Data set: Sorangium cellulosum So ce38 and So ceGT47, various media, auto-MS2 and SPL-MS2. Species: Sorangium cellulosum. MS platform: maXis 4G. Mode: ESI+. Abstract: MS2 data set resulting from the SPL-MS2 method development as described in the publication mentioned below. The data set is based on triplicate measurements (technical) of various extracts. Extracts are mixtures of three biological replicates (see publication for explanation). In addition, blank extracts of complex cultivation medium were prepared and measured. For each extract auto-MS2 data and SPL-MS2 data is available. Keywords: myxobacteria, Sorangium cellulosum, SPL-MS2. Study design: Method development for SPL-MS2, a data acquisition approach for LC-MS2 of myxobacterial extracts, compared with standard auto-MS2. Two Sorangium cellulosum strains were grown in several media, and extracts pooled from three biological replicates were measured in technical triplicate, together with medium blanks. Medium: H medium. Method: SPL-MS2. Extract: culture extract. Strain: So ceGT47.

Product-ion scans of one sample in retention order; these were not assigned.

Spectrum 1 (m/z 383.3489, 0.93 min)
268.1404 : 10000, 286.1503 : 8019, 183.1130 : 7371, 240.1447 : 5276, 251.1143 : 3167, 209.0929 : 2962, 324.1559 : 2537, 175.1194 : 1965, 368.1932 : 1876, 223.1190 : 1848

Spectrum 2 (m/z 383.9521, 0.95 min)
268.1401 : 10000, 240.1448 : 9887, 286.1508 : 7634, 209.0920 : 4762, 251.1129 : 4751, 183.1133 : 3102, 255.1457 : 2446, 269.1437 : 2047, 181.0976 : 1777, 287.1520 : 1635

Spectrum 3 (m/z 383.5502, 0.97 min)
268.1398 : 10000, 286.1507 : 7402, 240.1457 : 7184, 209.0920 : 4666, 251.1134 : 3169, 324.1544 : 2440, 269.1421 : 1957, 255.1450 : 1697, 223.1173 : 1281, 181.0993 : 1143

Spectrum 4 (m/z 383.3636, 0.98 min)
268.1401 : 10000, 286.1509 : 7630, 240.1461 : 5949, 251.1143 : 3945, 209.0924 : 3822, 269.1424 : 2164, 223.1172 : 1773, 324.1541 : 1416, 255.1461 : 1380, 323.1730 : 1015

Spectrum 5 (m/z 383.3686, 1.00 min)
268.1402 : 10000, 286.1512 : 5734, 240.1450 : 4570, 209.0919 : 4277, 324.1545 : 2726, 251.1138 : 2619, 208.1075 : 1715, 241.1488 : 1610, 181.0961 : 1492, 323.1724 : 1316

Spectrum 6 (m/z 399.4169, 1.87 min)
197.1287 : 10000, 175.1185 : 3411, 382.2080 : 2703, 270.1922 : 2671, 271.1766 : 1820, 198.1315 : 1815, 158.0934 : 1676, 225.1238 : 1538, 357.2103 : 1506, 285.1353 : 1432

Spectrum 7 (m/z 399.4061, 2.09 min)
197.1287 : 10000, 271.1758 : 4331, 382.2059 : 4051, 357.2120 : 3837, 175.1194 : 3557, 225.1232 : 2716, 158.0924 : 2370, 293.1122 : 2155, 311.2062 : 2091, 270.1919 : 2069

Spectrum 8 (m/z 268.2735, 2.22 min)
209.1281 : 10000, 226.1548 : 3022, 210.1307 : 1438, 246.1566 : 623, 262.1167 : 513, 227.1623 : 494

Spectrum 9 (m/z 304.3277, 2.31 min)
245.1280 : 10000, 217.1330 : 3647, 246.1325 : 1003, 287.1495 : 660, 244.1447 : 541, 200.1076 : 538, 218.1357 : 453, 288.1509 : 312, 216.1489 : 291, 270.1241 : 281

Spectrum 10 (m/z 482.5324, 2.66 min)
270.1443 : 10000, 173.0925 : 1875, 271.1488 : 1135, 174.0959 : 644, 262.1197 : 569, 213.1611 : 399, 284.1616 : 394, 185.1652 : 359, 272.1500 : 328, 187.1072 : 320

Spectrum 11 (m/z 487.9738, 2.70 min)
482.3069 : 10000, 255.1451 : 6393, 229.1170 : 6121, 237.1338 : 5435, 360.2241 : 5435, 407.1635 : 4521, 272.1728 : 4064, 270.1798 : 3882, 359.7232 : 3746, 254.1615 : 3425

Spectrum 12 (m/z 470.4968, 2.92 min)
246.1813 : 10000, 260.1970 : 8638, 197.1289 : 4079, 225.1250 : 2701, 183.1124 : 2681, 468.2755 : 2380, 247.1847 : 1821, 198.1321 : 1780, 359.2655 : 1640, 261.2022 : 1600
